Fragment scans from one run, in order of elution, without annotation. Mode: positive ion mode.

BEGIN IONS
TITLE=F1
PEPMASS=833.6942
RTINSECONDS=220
255.0657 999
256.0687 168
257.0708 23
417.1173 164
418.1203 45
END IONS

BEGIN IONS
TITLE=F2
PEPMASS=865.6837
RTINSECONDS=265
271.0610 999
272.0636 147
273.0661 19
433.1126 144
434.1151 30
END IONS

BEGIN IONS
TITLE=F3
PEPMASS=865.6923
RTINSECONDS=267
271.0604 999
272.0633 147
273.0646 26
433.1118 150
434.1141 33
END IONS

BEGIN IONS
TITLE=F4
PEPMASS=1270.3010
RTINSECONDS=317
259.0805 91
295.1019 206
309.0812 69
321.0816 166
325.1125 117
339.0911 137
381.3141 68
421.3458 491
422.3510 154
439.3558 999
440.3598 457
457.3665 565
458.3707 160
535.3770 73
571.3987 83
597.3754 83
615.3885 139
633.3985 108
END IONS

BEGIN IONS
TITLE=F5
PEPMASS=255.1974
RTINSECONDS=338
181.0641 292
197.0633 181
199.0757 999
209.0692 188
227.0692 544
228.0733 203
237.0551 651
END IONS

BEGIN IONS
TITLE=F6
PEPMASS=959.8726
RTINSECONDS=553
159.0280 71
203.1804 167
207.1754 70
215.1799 89
217.1959 115
219.1756 131
221.1897 101
233.1909 110
247.2064 80
275.2343 81
405.3514 192
423.3615 999
424.3640 193
441.3716 652
442.3737 318
582.3881 91
599.3903 144
600.3931 82
END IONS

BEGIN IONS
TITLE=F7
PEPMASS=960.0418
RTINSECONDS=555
163.0608 100
203.1803 91
205.1586 78
207.1753 107
217.1946 101
219.1748 101
221.1908 128
233.1910 84
247.2057 94
321.0805 117
383.3294 84
405.3497 111
423.3612 999
424.3647 347
441.3716 958
442.3759 304
599.3913 253
600.3947 80
END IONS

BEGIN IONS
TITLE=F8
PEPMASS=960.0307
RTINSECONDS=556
163.0591 95
203.1783 83
217.1948 102
245.1903 83
247.2046 72
315.2653 108
321.0791 118
365.3162 113
405.3510 125
411.3611 94
423.3616 887
424.3654 315
441.3712 999
442.3747 398
455.3543 86
599.3925 176
600.3919 107
617.4069 75
END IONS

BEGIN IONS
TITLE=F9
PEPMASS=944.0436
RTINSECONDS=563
203.1803 136
215.1805 88
217.1970 136
219.1743 128
221.1885 107
229.1964 73
255.0866 73
261.2233 84
305.0853 110
309.1171 80
405.3510 152
411.3603 86
423.3614 999
424.3638 314
441.3718 826
442.3751 392
581.3800 90
599.3930 140
END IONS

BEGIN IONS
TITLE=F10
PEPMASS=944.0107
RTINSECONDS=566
203.1796 106
217.1953 94
219.1744 57
221.1905 95
233.1902 78
247.2055 71
305.0864 90
315.2678 71
383.3297 66
405.3504 118
423.3624 999
424.3648 339
425.3684 51
441.3727 939
442.3756 318
443.3778 68
599.3929 177
600.3961 62
END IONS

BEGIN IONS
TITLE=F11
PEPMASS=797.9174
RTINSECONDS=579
201.1640 82
203.1804 125
215.1801 90
217.1945 149
219.1754 136
221.1904 98
233.1899 106
247.2065 135
365.3190 106
383.3307 77
405.3496 122
406.3546 81
423.3614 967
424.3640 406
441.3722 999
442.3748 414
599.3900 100
600.3994 83
END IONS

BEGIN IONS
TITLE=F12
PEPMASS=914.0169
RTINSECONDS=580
203.1793 106
207.1739 68
217.1956 109
219.1758 84
221.1904 137
233.1900 134
247.2061 104
279.1065 82
305.0867 102
383.3299 87
405.3499 115
423.3613 999
424.3644 302
425.3701 95
441.3721 873
442.3753 366
443.3786 96
599.3926 141
END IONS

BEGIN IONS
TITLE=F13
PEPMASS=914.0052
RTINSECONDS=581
203.1799 117
217.1961 106
219.1746 69
221.1907 93
225.0764 88
233.1906 89
247.2055 80
279.1070 94
305.0863 72
383.3307 70
405.3508 114
423.3617 999
424.3652 274
441.3723 952
442.3752 325
443.3785 75
599.3922 153
600.3947 66
END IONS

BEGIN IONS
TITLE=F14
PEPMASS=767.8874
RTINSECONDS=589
203.1794 189
207.1741 88
215.1811 78
217.1954 170
221.1918 103
229.1931 133
233.1879 121
247.2060 147
248.2076 75
261.2186 73
405.3516 137
412.3673 78
423.3611 999
424.3630 295
425.3650 92
441.3711 628
442.3751 294
599.3917 115
END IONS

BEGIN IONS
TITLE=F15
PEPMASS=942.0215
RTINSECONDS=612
203.1809 67
207.1750 54
215.1812 55
219.1753 73
233.1902 74
245.1919 81
269.0623 72
273.2193 86
381.3147 64
382.3119 73
409.3468 64
421.3457 391
422.3477 181
439.3560 999
440.3585 303
457.3620 47
597.3767 73
598.3787 71
END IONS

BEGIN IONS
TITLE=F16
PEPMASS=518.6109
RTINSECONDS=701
184.0735 999
185.0768 132
258.1090 114
259.1109 38
335.2575 84
441.2377 46
500.3073 127
501.3195 43
END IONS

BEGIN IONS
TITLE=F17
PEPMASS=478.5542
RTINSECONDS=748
216.0650 54
306.2780 316
307.2796 93
319.2636 35
337.2732 999
338.2759 196
339.2794 40
END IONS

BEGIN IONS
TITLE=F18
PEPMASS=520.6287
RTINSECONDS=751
184.0739 999
185.0763 51
240.1014 11
258.1104 102
337.2737 70
338.2781 23
443.2527 12
502.3271 99
503.3306 31
END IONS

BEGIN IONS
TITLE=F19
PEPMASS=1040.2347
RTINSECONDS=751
184.0736 87
258.1101 10
502.3289 42
503.3317 10
520.3397 999
521.3420 277
522.3436 46
534.3535 14
623.4385 16
END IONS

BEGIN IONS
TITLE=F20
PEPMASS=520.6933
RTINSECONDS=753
166.0625 16
184.0740 999
185.0772 67
186.0773 11
240.0988 12
258.1101 132
259.1122 13
337.2732 116
338.2770 30
443.2545 22
502.3271 131
503.3317 36
504.3340 13
END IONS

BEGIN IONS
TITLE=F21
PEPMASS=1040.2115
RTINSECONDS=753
184.0734 110
258.1124 13
502.3281 44
520.2079 11
520.3385 999
521.3418 301
522.3436 76
523.3441 20
534.3540 11
END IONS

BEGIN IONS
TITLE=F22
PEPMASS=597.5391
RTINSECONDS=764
155.0128 25
173.0212 57
245.2270 31
261.0378 109
263.2378 75
317.0646 44
319.2643 23
335.0705 43
337.2733 999
338.2769 265
339.2796 27
END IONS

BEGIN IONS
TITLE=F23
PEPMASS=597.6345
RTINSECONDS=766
155.0124 26
173.0215 29
245.2259 41
246.2276 20
261.0370 59
263.2357 98
264.2405 24
317.0619 45
318.0651 22
335.0722 156
336.0756 18
337.2734 999
338.2766 173
339.2784 43
END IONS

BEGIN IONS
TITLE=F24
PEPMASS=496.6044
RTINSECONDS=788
184.0736 999
185.0771 40
199.0357 25
258.1106 96
259.1122 21
313.2739 68
314.2789 28
419.2506 18
478.3273 115
479.3314 45
END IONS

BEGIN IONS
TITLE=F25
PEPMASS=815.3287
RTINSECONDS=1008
184.0734 999
185.0776 87
536.3326 29
796.5437 44
END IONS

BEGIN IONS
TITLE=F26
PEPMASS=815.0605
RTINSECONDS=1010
184.0737 999
185.0758 27
536.3355 24
796.5458 27
END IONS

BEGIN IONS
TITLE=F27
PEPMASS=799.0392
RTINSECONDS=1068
184.0736 999
185.0757 94
186.0795 23
518.3181 21
780.5516 346
781.5574 168
782.5604 42
796.5532 36
END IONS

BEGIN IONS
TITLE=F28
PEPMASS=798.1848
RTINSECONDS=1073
184.0737 999
185.0759 50
780.5504 216
781.5539 91
796.5474 211
END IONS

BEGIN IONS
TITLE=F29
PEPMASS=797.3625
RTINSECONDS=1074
184.0737 999
185.0772 169
518.3196 54
780.5568 174
781.5587 88
782.5612 61
END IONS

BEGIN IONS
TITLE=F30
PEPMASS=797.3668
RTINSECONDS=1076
184.0736 999
185.0767 69
186.0734 22
780.5504 160
781.5558 42
782.5555 21
END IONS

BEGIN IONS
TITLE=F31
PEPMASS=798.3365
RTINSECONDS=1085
184.0739 999
185.0788 73
780.5529 268
781.5580 171
796.5508 104
END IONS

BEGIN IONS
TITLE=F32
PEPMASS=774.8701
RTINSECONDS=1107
184.0740 999
185.0778 150
270.2448 57
756.5532 235
757.5581 211
758.5620 47
END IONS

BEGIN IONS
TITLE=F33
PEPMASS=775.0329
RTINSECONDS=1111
184.0738 999
185.0756 51
756.5523 340
757.5563 128
END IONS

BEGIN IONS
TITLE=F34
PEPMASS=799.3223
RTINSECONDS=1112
184.0738 999
184.1126 15
185.0765 52
780.5453 16
782.5681 30
783.5690 28
797.5516 15
END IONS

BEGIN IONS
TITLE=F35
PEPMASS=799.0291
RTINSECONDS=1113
184.0741 999
185.0776 57
536.3319 13
780.5491 13
782.5690 13
783.5709 12
END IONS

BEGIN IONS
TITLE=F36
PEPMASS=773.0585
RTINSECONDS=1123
184.0739 999
185.0755 83
270.2440 59
757.5626 61
END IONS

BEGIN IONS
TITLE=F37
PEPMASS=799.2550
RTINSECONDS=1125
184.0736 999
185.0766 47
782.5681 65
END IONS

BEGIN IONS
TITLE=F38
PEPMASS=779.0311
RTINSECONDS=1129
184.0739 999
185.0773 57
186.0780 25
518.3253 34
758.5681 22
END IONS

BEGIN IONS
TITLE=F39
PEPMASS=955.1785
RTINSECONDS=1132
259.2046 54
261.2215 182
263.2221 53
333.2424 46
334.2468 51
335.2576 999
336.2604 229
337.2705 102
521.4335 72
595.4745 52
596.4738 39
613.4829 144
614.4808 69
END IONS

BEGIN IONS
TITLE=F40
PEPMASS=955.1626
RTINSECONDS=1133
243.2089 69
261.2231 253
262.2244 46
263.2355 49
264.2376 47
318.2495 53
335.2587 999
336.2624 152
337.2718 113
338.2803 73
522.4334 46
595.4629 65
596.4727 54
613.4797 190
END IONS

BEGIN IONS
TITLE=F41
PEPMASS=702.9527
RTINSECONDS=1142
223.0646 341
266.9981 184
281.0514 275
282.0515 112
297.0802 176
299.0607 279
341.0166 386
355.0697 999
356.0699 238
357.0683 291
359.0290 261
360.0280 109
371.1008 373
372.1002 150
373.0952 122
429.0876 286
430.0893 111
445.1183 120
END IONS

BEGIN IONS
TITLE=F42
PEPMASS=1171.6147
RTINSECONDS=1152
397.3824 999
398.3861 306
599.4260 136
600.4293 50
END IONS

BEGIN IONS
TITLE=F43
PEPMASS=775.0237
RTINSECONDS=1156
184.0735 999
185.0770 114
270.2439 40
630.4673 42
END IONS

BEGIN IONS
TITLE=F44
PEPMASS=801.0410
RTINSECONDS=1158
184.0736 999
185.0772 90
613.4824 53
END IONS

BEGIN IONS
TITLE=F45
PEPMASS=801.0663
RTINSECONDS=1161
153.0982 44
184.0732 999
185.0762 63
186.0808 34
END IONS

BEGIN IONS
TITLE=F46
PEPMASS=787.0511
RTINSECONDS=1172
184.0736 999
185.0780 104
END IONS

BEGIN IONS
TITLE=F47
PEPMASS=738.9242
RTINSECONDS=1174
261.2210 68
263.2368 93
304.2633 73
306.2774 66
307.2798 57
597.4858 999
597.6145 42
598.4895 430
599.4916 121
736.5281 51
END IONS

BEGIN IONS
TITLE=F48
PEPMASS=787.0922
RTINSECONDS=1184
184.0736 999
185.0755 111
524.3700 38
END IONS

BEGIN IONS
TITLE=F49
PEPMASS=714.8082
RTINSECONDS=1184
245.2275 98
246.2318 38
250.2529 111
262.2535 999
263.2372 77
263.2558 235
264.2636 47
272.2584 83
280.2636 133
314.2658 56
350.3035 47
504.4734 49
516.4756 187
517.4781 74
518.4997 71
534.4895 95
535.4968 75
END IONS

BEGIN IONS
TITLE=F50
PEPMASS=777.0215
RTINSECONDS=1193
223.0642 295
266.9982 148
281.0512 301
285.0099 110
297.0818 215
299.0616 183
341.0176 246
342.0170 127
355.0691 999
356.0694 294
357.0667 180
359.0287 245
371.0998 380
372.1014 120
373.0969 171
429.0869 209
430.0893 159
445.1180 119
END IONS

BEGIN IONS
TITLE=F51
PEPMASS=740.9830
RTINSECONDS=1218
175.1506 18
245.2280 20
246.2302 20
263.2372 144
306.2780 66
307.2842 40
319.2633 43
337.2719 60
338.2759 40
599.5026 999
600.5043 418
601.5089 87
602.5053 21
603.5356 19
END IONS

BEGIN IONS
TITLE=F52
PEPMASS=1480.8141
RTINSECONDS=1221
478.2896 56
599.5027 999
600.5052 495
601.5093 157
603.5311 44
663.4515 65
664.4564 45
740.5211 891
741.5241 462
742.5264 160
END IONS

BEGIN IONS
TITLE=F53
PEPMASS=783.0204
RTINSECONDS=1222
184.0736 999
185.0769 52
186.0770 29
520.3345 20
END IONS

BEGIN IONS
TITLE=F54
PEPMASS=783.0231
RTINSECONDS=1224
184.0737 999
185.0777 59
END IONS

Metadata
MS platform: maXis 4G
Study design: Method development for SPL-MS2, a data acquisition approach for LC-MS2 of myxobacterial extracts, compared with standard auto-MS2. Two Sorangium cellulosum strains were grown in several media, and extracts pooled from three biological replicates were measured in technical triplicate, together with medium blanks.
Run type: blank
Dataset: Sorangium cellulosum So ce38 and So ceGT47, various media, auto-MS2 and SPL-MS2
